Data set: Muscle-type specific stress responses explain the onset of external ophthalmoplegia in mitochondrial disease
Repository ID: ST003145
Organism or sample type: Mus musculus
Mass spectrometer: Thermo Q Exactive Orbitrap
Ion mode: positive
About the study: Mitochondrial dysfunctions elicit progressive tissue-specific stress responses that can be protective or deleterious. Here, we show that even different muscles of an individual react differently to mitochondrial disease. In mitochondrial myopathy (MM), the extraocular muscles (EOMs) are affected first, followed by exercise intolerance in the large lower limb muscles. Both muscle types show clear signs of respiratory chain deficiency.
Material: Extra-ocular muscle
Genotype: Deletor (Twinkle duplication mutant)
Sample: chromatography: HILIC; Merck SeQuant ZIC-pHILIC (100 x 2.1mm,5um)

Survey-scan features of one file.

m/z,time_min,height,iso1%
133.061,6.24,1.3e5,-
71.049,6.26,1.5e6,-
276.181,6.26,1.0e6,-
445.223,6.26,7.6e5,-
144.175,6.26,3.6e5,-
190.053,6.26,3.1e5,-
112.076,6.26,2.6e5,-
155.111,6.26,2.6e5,-
221.092,6.26,2.3e5,-
137.076,6.26,2.1e5,-
203.082,6.26,1.5e5,-
250.086,6.26,1.1e5,-
159.076,6.28,3.7e5,-
404.185,6.28,3.1e5,26
172.206,6.28,2.2e5,-
137.086,6.28,2.1e5,-
295.124,6.28,1.8e5,-
140.070,6.28,9.3e4,-
120.075,6.30,2.2e5,-
383.207,6.30,1.2e5,-
246.134,6.32,1.9e5,-
277.184,6.32,1.5e5,-
298.167,6.34,1.2e6,-
161.092,6.34,4.7e5,-
319.096,6.34,4.4e5,17
86.060,6.34,3.4e5,-
263.130,6.34,3.3e5,-
277.062,6.34,3.3e5,-
282.143,6.34,2.4e5,-
312.101,6.34,1.4e5,-
379.099,6.34,1.2e5,-
245.119,6.34,1.1e5,-
71.049,6.36,1.6e6,-
89.060,6.36,3.2e5,-
120.066,6.36,9.7e4,-
101.060,6.38,1.9e6,-
160.097,6.38,1.3e6,-
83.049,6.38,1.0e6,-
136.062,6.38,9.4e5,-
159.063,6.38,8.4e5,-
